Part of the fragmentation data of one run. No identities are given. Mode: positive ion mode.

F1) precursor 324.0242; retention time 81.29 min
strong (>30%): 264.112 265.035 306.242 307.219
medium (5-30%): 180.060 191.117 263.163 266.055 282.179 288.270

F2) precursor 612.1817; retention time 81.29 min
strong (>30%): 221.085 355.070 356.071 357.068
medium (5-30%): 149.045 223.081 281.051 283.049 285.010 402.982

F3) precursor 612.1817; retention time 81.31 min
strong (>30%): 355.185 356.097 357.082
medium (5-30%): 283.141 373.193 579.270 594.643 595.469
weak (<5%): 281.051 593.609

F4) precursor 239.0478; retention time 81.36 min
strong (>30%): 116.968 138.000 162.001 179.027 180.995 196.040 197.041
medium (5-30%): 117.971 156.011 182.154

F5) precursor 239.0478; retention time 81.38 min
strong (>30%): 178.927 197.011 221.111
medium (5-30%): 133.090 179.864 182.136 193.119 196.020 203.166 222.193

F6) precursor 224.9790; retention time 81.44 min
strong (>30%): 207.188
medium (5-30%): 151.116 163.869 165.000 179.155 182.151 183.090 184.007 189.238 208.226

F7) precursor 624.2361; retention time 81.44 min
strong (>30%): 149.045 221.084 225.043 239.095 295.103
medium (5-30%): 147.065 207.033 281.051 299.062 369.122

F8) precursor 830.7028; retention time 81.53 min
strong (>30%): 184.042
medium (5-30%): 689.685 770.817 771.597 772.505 812.676
weak (<5%): 573.880 745.672 787.801 813.557

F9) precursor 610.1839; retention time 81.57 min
strong (>30%): 221.085 355.070
medium (5-30%): 149.045 239.095 266.999 281.051 285.010 299.062 400.985 415.037

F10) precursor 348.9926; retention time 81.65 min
strong (>30%): 331.147
medium (5-30%): 109.078 149.124 195.091 249.196 267.064 289.262 291.109 307.295 332.344

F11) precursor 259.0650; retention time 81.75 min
strong (>30%): 199.106 217.072 241.194
medium (5-30%): 157.005 200.162 203.094 213.268 215.999 231.082 242.138

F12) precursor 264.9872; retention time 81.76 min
strong (>30%): 222.977 223.978 264.987
medium (5-30%): 221.993 224.979
weak (<5%): 247.972

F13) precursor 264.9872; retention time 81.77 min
strong (>30%): 247.154
medium (5-30%): 149.077 151.181 163.120 181.190 205.040 207.127 219.132 223.102 229.227

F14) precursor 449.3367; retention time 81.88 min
strong (>30%): 141.066 290.115 291.107 389.355 431.313
medium (5-30%): 142.084 289.266 390.275 391.338 432.439

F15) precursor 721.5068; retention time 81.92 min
strong (>30%): 183.998 661.540 703.220 704.058 705.698
medium (5-30%): 580.547 636.337 663.544 677.811 704.950

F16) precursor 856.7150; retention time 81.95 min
strong (>30%): 183.932 797.727
medium (5-30%): 441.332 600.526 774.820 796.774 798.737 813.123 838.743 839.722

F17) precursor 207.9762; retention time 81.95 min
strong (>30%): 207.976
weak (<5%): 108.888 124.065 148.112 151.123 166.087

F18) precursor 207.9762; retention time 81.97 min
strong (>30%): 166.136 166.961 190.186 191.159
medium (5-30%): 95.111 114.144 115.964 134.093 148.060 180.163

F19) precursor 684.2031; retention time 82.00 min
strong (>30%): 221.085 341.018 355.071 359.029 429.089
medium (5-30%): 149.045 225.043 281.051 285.010 400.986

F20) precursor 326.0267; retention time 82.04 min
strong (>30%): 265.988 266.983 308.169
medium (5-30%): 242.267 251.128 283.982 290.164 309.145
weak (<5%): 253.235 291.236

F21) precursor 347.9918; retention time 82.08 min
strong (>30%): 111.112 148.808 184.024 251.821 287.986 307.192

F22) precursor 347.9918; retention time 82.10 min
strong (>30%): 330.302 331.293
medium (5-30%): 176.124 178.036 230.092 288.218 290.190 304.212 305.044 312.363

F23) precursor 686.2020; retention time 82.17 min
strong (>30%): 149.045 221.085 341.018 342.018 343.016 355.070 357.067 359.029 361.026 431.087

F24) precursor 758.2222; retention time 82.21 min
strong (>30%): 149.045 184.073 221.085 281.051 299.062 341.018 359.029
medium (5-30%): 225.043 285.010 355.070

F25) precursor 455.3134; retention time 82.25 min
strong (>30%): 371.044 395.229 437.319 438.339
medium (5-30%): 367.302 369.798 372.991 396.259 397.055 447.141

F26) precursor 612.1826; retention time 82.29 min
strong (>30%): 221.085 355.070 356.071 357.068
medium (5-30%): 149.045 281.051 283.049 285.010 287.007 402.983

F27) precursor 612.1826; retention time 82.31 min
strong (>30%): 355.050 356.058 357.042
medium (5-30%): 283.099 373.142 579.174 595.313
weak (<5%): 554.028 593.630 594.490

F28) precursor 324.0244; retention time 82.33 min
strong (>30%): 264.091 264.947 266.146 306.329 307.269
medium (5-30%): 267.087 278.306 288.318 295.952 305.352

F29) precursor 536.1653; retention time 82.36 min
strong (>30%): 149.045 281.051 299.062
medium (5-30%): 147.065 221.085 225.042 326.966 341.019 344.976 415.036

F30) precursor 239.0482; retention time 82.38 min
strong (>30%): 138.001 162.001 179.027 180.995 196.040 197.041
medium (5-30%): 116.968 117.971 182.154 195.036

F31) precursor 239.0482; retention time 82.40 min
strong (>30%): 179.017 197.017 221.192
medium (5-30%): 133.051 182.073 195.030 196.109
weak (<5%): 177.138 203.200 222.152

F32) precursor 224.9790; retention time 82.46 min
strong (>30%): 207.099
medium (5-30%): 123.025 151.019 165.074 167.063 179.061 182.216 183.160 183.968 208.196

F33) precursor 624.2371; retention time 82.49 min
strong (>30%): 149.045 221.085 225.043 239.095 295.103
medium (5-30%): 147.066 207.033 281.051 299.062 369.122

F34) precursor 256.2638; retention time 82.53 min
strong (>30%): 196.072 238.248 239.188
medium (5-30%): 168.192 180.034 197.146 213.111 215.159 220.178 227.161

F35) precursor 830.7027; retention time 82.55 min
strong (>30%): 183.935
medium (5-30%): 573.723 574.537 689.746 745.801 770.701 771.683 794.686 812.708 813.682

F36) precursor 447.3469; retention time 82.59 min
strong (>30%): 141.046 289.097 307.187
medium (5-30%): 85.054 99.042 148.936
weak (<5%): 429.458

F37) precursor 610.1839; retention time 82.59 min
strong (>30%): 221.085 355.070
medium (5-30%): 149.045 239.095 266.999 281.051 285.010 299.062 400.985 415.037

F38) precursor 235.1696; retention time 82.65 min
strong (>30%): 235.169
medium (5-30%): 132.963 157.000 179.107 193.021
weak (<5%): 108.927 114.952 116.968 130.984 175.010

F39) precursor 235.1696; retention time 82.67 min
strong (>30%): 193.008 217.177
medium (5-30%): 175.148 176.126 179.109 189.113 194.016 205.065 218.152 235.168

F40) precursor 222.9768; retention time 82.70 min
strong (>30%): 205.080
medium (5-30%): 123.113 139.089 149.004 153.084 162.981 181.109 182.043 187.179 207.165

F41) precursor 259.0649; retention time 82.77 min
strong (>30%): 259.062
medium (5-30%): 156.977 217.095 241.230 242.212
weak (<5%): 121.110 147.015 163.193 199.099 231.223

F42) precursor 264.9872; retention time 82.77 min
strong (>30%): 222.977 223.978 264.987
medium (5-30%): 221.993 224.979

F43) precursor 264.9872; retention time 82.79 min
strong (>30%): 247.167
medium (5-30%): 123.066 151.120 181.054 189.099 205.069 207.029 219.195 223.153 229.235

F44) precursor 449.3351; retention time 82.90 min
strong (>30%): 140.993 290.112 291.213 391.227 431.367 432.296
medium (5-30%): 142.083 308.215 309.197 389.349

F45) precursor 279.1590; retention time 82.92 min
strong (>30%): 149.020 204.985 261.243 279.156
medium (5-30%): 166.976 219.138 220.996 233.255 237.078 262.282

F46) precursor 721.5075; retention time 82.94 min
strong (>30%): 184.079 661.597 662.681 663.561 703.691 704.663
medium (5-30%): 184.971 597.718 639.375 660.994

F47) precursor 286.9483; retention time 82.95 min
strong (>30%): 104.992 177.068
weak (<5%): 270.034

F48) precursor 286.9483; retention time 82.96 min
strong (>30%): 104.973 269.293
medium (5-30%): 177.058 205.044 210.951 227.094 228.977 244.868 259.245 268.262

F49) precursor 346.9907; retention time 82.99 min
strong (>30%): 287.207 329.295
medium (5-30%): 161.030 163.149 166.132 259.074 289.229 305.082 330.176 345.203

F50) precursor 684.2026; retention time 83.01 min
strong (>30%): 221.085 341.018 355.070 359.029 429.089
medium (5-30%): 149.045 225.043 281.052 285.010 400.985

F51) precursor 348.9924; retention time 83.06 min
strong (>30%): 104.992 110.018 124.893 154.005 171.872 184.987 288.982 293.236 331.247
medium (5-30%): 255.970

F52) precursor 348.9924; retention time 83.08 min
strong (>30%): 331.261
medium (5-30%): 137.113 191.051 249.150 289.235 291.242 292.347 303.243 321.369 332.171

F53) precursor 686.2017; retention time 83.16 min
strong (>30%): 149.045 221.085 341.018 342.018 343.015 355.070 357.067 359.029 361.026 431.087

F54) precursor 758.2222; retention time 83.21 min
strong (>30%): 149.045 184.073 221.084 281.051 299.062 341.018 355.071 359.028 415.037
medium (5-30%): 225.043

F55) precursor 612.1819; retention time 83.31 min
strong (>30%): 221.085 355.070 356.071 357.068
medium (5-30%): 149.045 223.081 281.051 285.009 287.007 402.983

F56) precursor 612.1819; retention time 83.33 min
strong (>30%): 355.050 356.033 357.071
medium (5-30%): 373.087 579.197 594.491 595.296
weak (<5%): 281.065 416.928 527.086

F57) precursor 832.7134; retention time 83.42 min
strong (>30%): 183.991 355.043
medium (5-30%): 281.062 356.072 429.193 503.206 747.504 773.479 814.718 815.706

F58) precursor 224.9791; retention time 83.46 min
strong (>30%): 179.126 207.126
medium (5-30%): 123.060 151.074 165.096 168.102 182.186 183.142 189.137 208.224

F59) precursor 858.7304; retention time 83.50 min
strong (>30%): 183.975
medium (5-30%): 185.004 798.682 799.516
weak (<5%): 183.175 680.699 800.473 840.904 841.779

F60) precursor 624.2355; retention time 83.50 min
strong (>30%): 149.045 221.084 225.043
medium (5-30%): 147.066 207.032 239.095 281.051 295.103 299.062 369.123

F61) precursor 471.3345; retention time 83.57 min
strong (>30%): 270.221 289.019 386.247 387.165 397.239 411.103 413.365 453.428 454.480
medium (5-30%): 329.316

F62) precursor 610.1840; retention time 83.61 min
strong (>30%): 355.070
medium (5-30%): 149.045 221.085 239.095 266.999 281.051 285.010 299.062 400.985 415.038

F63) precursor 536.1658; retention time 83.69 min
strong (>30%): 149.045 281.051 299.062 415.037
medium (5-30%): 147.066 221.085 223.064 326.967 341.017 344.976

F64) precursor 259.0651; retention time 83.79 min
strong (>30%): 177.165 216.939 240.300 241.107 242.160
medium (5-30%): 156.889 175.186 199.069 230.101 243.084

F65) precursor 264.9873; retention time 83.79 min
strong (>30%): 222.977 223.978 264.987
medium (5-30%): 221.993 224.979

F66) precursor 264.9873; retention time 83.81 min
strong (>30%): 247.186
medium (5-30%): 95.047 165.021 205.062 207.058 223.122 229.233 237.231 246.254 248.284

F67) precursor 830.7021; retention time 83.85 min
strong (>30%): 183.976
medium (5-30%): 574.284 689.613 757.029 770.685 771.574 772.577 786.889 812.794 813.705

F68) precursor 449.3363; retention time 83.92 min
strong (>30%): 141.093 290.217 291.152 389.229 431.342 432.390
medium (5-30%): 142.150 288.989 309.271 390.128

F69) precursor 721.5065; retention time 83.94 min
strong (>30%): 597.660 639.587 661.467 663.465 703.769
medium (5-30%): 184.021 469.360 636.033 678.560 679.491

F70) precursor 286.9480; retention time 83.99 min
strong (>30%): 104.992
medium (5-30%): 177.068
weak (<5%): 204.956

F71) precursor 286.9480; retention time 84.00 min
strong (>30%): 104.995
medium (5-30%): 177.115 205.029 213.138 227.085 228.100 228.941 241.181 242.984 270.196

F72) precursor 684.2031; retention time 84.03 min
strong (>30%): 221.085 341.018 355.070 359.029 429.089
medium (5-30%): 149.045 225.043 281.052 285.010 400.986

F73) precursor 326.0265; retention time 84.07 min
strong (>30%): 265.997 266.997 308.193
medium (5-30%): 182.065 243.885 265.122 284.224 309.209
weak (<5%): 224.270 241.100

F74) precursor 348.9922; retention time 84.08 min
strong (>30%): 104.992 134.900 184.985 204.113 214.042 288.983 311.908 331.269

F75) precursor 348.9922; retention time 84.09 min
strong (>30%): 331.300
medium (5-30%): 195.217 267.182 289.224 291.018 295.298 307.139 321.247 332.223 340.275

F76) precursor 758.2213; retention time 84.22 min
strong (>30%): 149.045 184.074 221.084 281.051 299.062 341.018 355.070 359.029 415.037
medium (5-30%): 225.043

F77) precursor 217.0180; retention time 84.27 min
strong (>30%): 155.097 157.058 173.027 199.143
medium (5-30%): 157.998 174.968
weak (<5%): 129.150 149.125 160.045 200.055

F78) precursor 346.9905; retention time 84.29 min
strong (>30%): 287.254 329.326
medium (5-30%): 95.096 237.183 289.119 304.139 305.146 309.271 311.238 330.341

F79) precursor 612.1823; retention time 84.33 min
strong (>30%): 355.070 356.071 357.068
medium (5-30%): 149.045 221.085 223.081 281.051 285.010 287.007 402.982

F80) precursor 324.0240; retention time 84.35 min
strong (>30%): 264.003 264.987
medium (5-30%): 222.977
weak (<5%): 265.989

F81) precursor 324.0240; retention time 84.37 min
strong (>30%): 263.940 264.967 266.054 306.254
medium (5-30%): 180.095 209.147 262.294 279.201 305.347 307.329

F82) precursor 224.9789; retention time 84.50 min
strong (>30%): 207.138
medium (5-30%): 123.068 164.161 165.156 168.155 179.133 182.152 183.093 183.976 197.144

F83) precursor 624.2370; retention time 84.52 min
strong (>30%): 149.045 221.084 225.043 239.095 295.103
medium (5-30%): 147.066 207.033 281.051 299.063 369.123

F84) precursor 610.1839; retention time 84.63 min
strong (>30%): 355.070
medium (5-30%): 149.045 221.085 239.095 266.999 281.051 285.010 299.062 400.985 415.037

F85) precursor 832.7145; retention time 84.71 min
strong (>30%): 183.976 355.116
medium (5-30%): 281.075 356.137 429.189 503.229 772.711 814.848
weak (<5%): 565.501 773.578

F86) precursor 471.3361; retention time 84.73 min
strong (>30%): 271.310 411.140 413.293 453.303
medium (5-30%): 286.992 288.959 387.302 412.151 425.269 454.484

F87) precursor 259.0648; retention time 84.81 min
strong (>30%): 217.117 241.222 242.148
medium (5-30%): 113.074 149.147 157.103 197.205 201.172 203.181 211.123

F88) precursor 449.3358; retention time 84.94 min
strong (>30%): 290.155 291.163 431.391
medium (5-30%): 99.027 141.044 142.030 308.241 389.207 390.261 391.304

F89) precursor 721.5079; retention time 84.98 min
strong (>30%): 183.903 636.828 661.606 663.541 686.063 702.657 703.624 704.700 713.882
medium (5-30%): 647.771

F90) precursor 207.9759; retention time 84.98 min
strong (>30%): 207.976
weak (<5%): 98.095 105.096 139.013 148.112 166.087 190.123

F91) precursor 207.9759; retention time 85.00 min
strong (>30%): 107.082 116.042 148.027 151.062 165.111 166.117 180.196 190.174 191.092
medium (5-30%): 163.103

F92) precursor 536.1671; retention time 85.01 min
strong (>30%): 149.045 281.051 299.062 415.037
medium (5-30%): 147.065 221.084 326.966 341.018 344.977 359.030

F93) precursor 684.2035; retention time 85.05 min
strong (>30%): 221.085 341.018 355.070 359.029 429.089
medium (5-30%): 149.045 225.043 281.051 285.010 400.985

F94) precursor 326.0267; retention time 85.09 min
strong (>30%): 265.976 267.010 308.212
medium (5-30%): 183.130 284.062 290.216 291.225 309.189
weak (<5%): 281.131 298.224

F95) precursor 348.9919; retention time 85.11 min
strong (>30%): 331.258
medium (5-30%): 209.199 261.265 267.156 289.163 291.012 305.363 307.178 332.270 339.919

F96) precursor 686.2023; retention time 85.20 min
strong (>30%): 149.045 221.085 341.018 342.019 343.016 355.070 357.068 359.029 361.027 431.088

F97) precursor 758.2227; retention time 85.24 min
strong (>30%): 149.045 184.073 221.085 281.051 299.062 341.018 355.070 359.029 415.037
medium (5-30%): 225.043

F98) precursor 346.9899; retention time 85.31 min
strong (>30%): 329.299
medium (5-30%): 104.936 137.166 186.958 264.785 287.130 289.142 301.197 311.265 330.206

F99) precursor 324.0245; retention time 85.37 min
strong (>30%): 263.981 264.998 306.286
medium (5-30%): 181.019 239.055 266.053 288.272 296.261 305.302 307.270

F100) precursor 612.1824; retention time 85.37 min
strong (>30%): 221.084 355.070 356.071 357.068
medium (5-30%): 149.045 281.051 285.010 287.007 299.061 402.982

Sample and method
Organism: Homo sapiens
Instrument: LTQ Orbitrap Velos
Preparation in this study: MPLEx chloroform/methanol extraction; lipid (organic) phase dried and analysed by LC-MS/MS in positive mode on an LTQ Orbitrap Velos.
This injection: method: lipidomics, positive mode; treatment: MERS-CoV delta16 mutant infection; material: Calu-3 2B4 cells; time: 0 hours
Project: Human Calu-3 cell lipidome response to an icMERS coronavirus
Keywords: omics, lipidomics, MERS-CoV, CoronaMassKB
